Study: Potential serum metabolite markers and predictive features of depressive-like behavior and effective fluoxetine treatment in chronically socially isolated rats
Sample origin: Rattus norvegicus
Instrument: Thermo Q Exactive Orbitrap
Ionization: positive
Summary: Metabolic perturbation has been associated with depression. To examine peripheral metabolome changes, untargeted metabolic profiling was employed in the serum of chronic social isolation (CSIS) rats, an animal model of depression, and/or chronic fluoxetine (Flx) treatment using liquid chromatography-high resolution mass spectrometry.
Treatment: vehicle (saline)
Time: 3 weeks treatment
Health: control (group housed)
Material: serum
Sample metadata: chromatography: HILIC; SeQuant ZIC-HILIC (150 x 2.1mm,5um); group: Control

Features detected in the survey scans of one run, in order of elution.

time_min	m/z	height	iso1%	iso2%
22.34	111.020	7.0e4	-	-
22.34	143.981	5.7e4	-	-
22.34	188.978	4.7e4	-	-
22.34	202.994	4.7e4	-	-
22.34	101.073	4.1e4	-	-
22.34	184.017	4.0e4	-	-
22.34	156.990	3.9e4	-	-
22.34	157.974	2.6e4	-	-
22.34	142.991	2.4e4	-	-
22.34	142.984	2.3e4	-	-
22.34	166.999	2.2e4	-	-
22.34	230.005	2.2e4	-	-
22.39	88.075	1.2e6	-	-
22.39	88.039	2.7e5	-	-
22.39	320.217	2.1e5	14	-
22.39	172.152	4.7e4	-	-
22.39	185.007	3.3e4	-	-
22.39	242.102	2.7e4	-	-
22.45	118.086	1.1e6	-	-
22.45	123.055	7.0e5	-	-
22.45	90.091	6.9e5	-	-
22.45	127.012	1.3e5	-	-
22.45	158.096	8.1e4	-	-
22.45	236.083	5.6e4	-	-
22.45	174.081	2.6e4	-	-
22.45	124.082	2.1e4	-	-
22.50	207.057	5.6e5	-	-
22.50	72.081	2.3e5	-	-
22.50	189.073	6.6e4	-	-
22.50	238.086	6.0e4	-	-
22.50	239.097	4.2e4	-	-
22.50	165.046	2.4e4	-	-
22.50	160.097	1.9e4	-	-
22.61	87.091	3.3e4	-	-
22.67	77.091	1.9e4	-	-
22.72	132.102	6.0e5	-	-
22.72	74.060	4.5e5	-	-
22.72	226.080	4.2e5	-	-
22.72	166.041	4.0e5	-	-
22.72	173.078	3.1e5	-	-
22.72	131.162	6.4e4	-	-
22.72	251.159	5.9e4	-	-
22.72	185.983	5.6e4	-	-
22.72	84.066	4.8e4	-	-
22.72	199.999	4.7e4	-	-
22.72	413.265	4.2e4	-	-
22.72	165.010	4.0e4	-	-
22.72	164.107	2.5e4	-	-
22.72	394.300	2.4e4	-	-
22.72	101.061	2.2e4	-	-
22.72	236.906	2.1e4	-	-
22.78	141.113	2.7e5	-	-
22.78	83.052	6.6e4	-	-
22.78	140.985	4.5e4	-	-
22.78	215.979	2.5e4	-	-
22.83	104.107	1.4e6	-	-
22.83	236.164	2.0e4	-	-
22.83	123.091	1.9e4	-	-
22.89	146.980	5.3e5	5	-
22.89	84.057	4.1e5	-	-
22.89	130.086	3.2e5	-	-
22.89	355.875	2.9e4	-	-
22.89	250.972	2.7e4	-	-
22.89	132.081	2.5e4	-	-
22.89	215.011	2.0e4	-	-
22.94	224.011	1.1e6	6	-
22.94	138.995	1.0e6	2	-
22.94	196.016	5.7e5	7	-
22.94	180.021	4.2e5	4	-
22.94	180.989	3.9e5	6	-
22.94	141.958	3.0e5	-	-
22.94	153.011	2.6e5	4	-
22.94	169.977	2.5e5	-	-
22.94	155.974	2.4e5	-	-
22.94	195.005	2.2e5	-	-
22.94	238.027	1.7e5	-	-
22.94	328.914	1.7e5	10	-
22.94	113.963	1.5e5	-	-
22.94	152.995	1.4e5	-	-
22.94	128.950	1.3e5	-	-
22.94	201.990	1.3e5	-	-
22.94	209.946	1.1e5	-	-
22.94	213.982	9.7e4	-	-
22.94	342.930	8.3e4	-	-
22.94	111.984	8.2e4	-	-
22.94	183.985	8.1e4	-	-
22.94	179.014	7.5e4	-	-
22.94	222.016	6.2e4	-	-
22.94	391.283	6.0e4	29	-
22.94	83.068	5.9e4	-	-
22.94	216.006	5.7e4	-	-
22.94	172.956	4.8e4	-	-
22.94	155.990	4.3e4	-	-
22.94	402.901	3.7e4	-	-
22.94	312.942	3.7e4	-	-
22.94	372.940	3.5e4	-	-
22.94	183.982	3.0e4	-	-
22.94	110.521	3.0e4	-	-
22.94	178.026	2.7e4	-	-
22.94	318.886	2.7e4	-	-
22.94	109.022	2.6e4	-	-
22.94	89.506	2.6e4	-	-
22.94	238.115	2.6e4	-	-
22.94	196.991	2.6e4	-	-
22.94	369.891	2.5e4	-	-
22.94	197.010	2.4e4	-	-
22.94	139.996	2.4e4	-	-
22.94	198.032	2.3e4	-	-
22.94	221.092	2.1e4	-	-
22.94	158.081	2.1e4	-	-
22.94	139.963	2.1e4	-	-
22.94	96.960	2.1e4	-	-
22.94	208.133	1.9e4	-	-
22.94	286.237	1.9e4	-	-
23.00	90.091	6.9e5	-	-
23.00	90.055	4.7e5	-	-
23.00	114.066	3.6e5	-	-
23.00	110.020	3.3e5	-	-
23.00	157.006	1.9e5	-	-
23.00	137.987	1.5e5	-	-
23.00	97.968	6.7e4	-	-
23.00	137.000	5.7e4	-	-
23.00	331.914	5.3e4	-	-
23.00	139.998	5.2e4	-	-
23.00	287.888	4.1e4	-	-
23.00	129.958	4.0e4	-	-
23.00	194.021	3.8e4	-	-
23.00	83.081	3.1e4	-	-
23.00	194.037	2.9e4	-	-
23.00	223.961	2.8e4	-	-
23.00	205.041	2.4e4	-	-
23.00	326.919	2.3e4	-	-
23.00	243.017	2.3e4	-	-
23.00	105.953	2.1e4	-	-
23.00	199.975	2.0e4	-	-
23.00	204.123	1.9e4	-	-
23.05	301.903	2.3e4	-	-
23.22	75.092	1.5e5	-	-
23.22	238.089	5.2e4	-	-
23.22	83.080	4.3e4	-	-
23.22	234.927	2.9e4	-	-
23.22	269.210	2.4e4	-	-
23.22	123.090	2.3e4	-	-
23.33	83.052	6.2e4	-	-
23.33	83.067	5.5e4	-	-
23.38	88.075	1.3e6	-	-
23.38	118.086	1.1e6	-	-
23.38	84.081	9.5e5	-	-
23.38	64.016	7.7e5	-	-
23.38	123.055	6.6e5	-	-
23.38	84.057	4.0e5	-	-
23.38	61.029	2.0e5	-	-
23.38	88.112	1.8e5	-	-
23.38	113.059	2.2e4	-	-
23.44	90.091	6.9e5	-	-
23.44	123.080	4.4e4	-	-
23.44	98.096	1.9e4	-	-
23.44	128.143	1.9e4	-	-
23.49	195.993	2.5e4	-	-
23.49	106.086	2.3e4	-	-
23.49	238.082	2.2e4	-	-
23.49	192.138	2.1e4	-	-
23.55	118.086	1.2e6	-	-
23.55	123.055	7.7e5	-	-
23.55	130.159	7.5e5	-	-
23.55	132.102	5.5e5	-	-
23.55	90.055	4.4e5	-	-
23.55	125.015	4.1e5	-	-
23.55	114.066	3.8e5	-	-
23.55	195.122	3.4e5	-	-
23.55	194.117	2.4e5	-	-
23.55	82.048	2.0e5	-	-
23.55	209.054	1.7e5	16	-
23.55	225.086	1.6e5	-	-
23.55	220.088	1.3e5	-	-
23.55	122.079	8.0e4	-	-
23.55	208.060	7.3e4	-	-
23.55	158.154	3.7e4	-	-
23.55	249.105	3.1e4	-	-
23.55	152.107	2.6e4	-	-
23.55	144.080	2.2e4	-	-
23.61	102.055	2.9e5	-	-
23.61	168.123	1.6e5	-	-
23.61	393.296	1.1e5	-	-
23.61	371.314	7.0e4	-	-
23.61	222.085	4.5e4	-	-
23.61	138.055	4.0e4	-	-
23.61	77.070	3.7e4	-	-
23.61	226.164	2.9e4	-	-
23.61	105.070	2.7e4	-	-
23.61	195.087	2.4e4	-	-
23.61	123.091	2.0e4	-	-
23.61	170.117	2.0e4	-	-
23.66	100.079	2.2e4	-	-
23.83	84.057	3.6e5	-	-
23.83	83.068	6.4e4	-	-
23.83	152.100	2.1e4	-	-
23.88	193.973	2.1e4	-	-
23.99	100.079	2.8e4	-	-
23.99	83.075	1.9e4	-	-
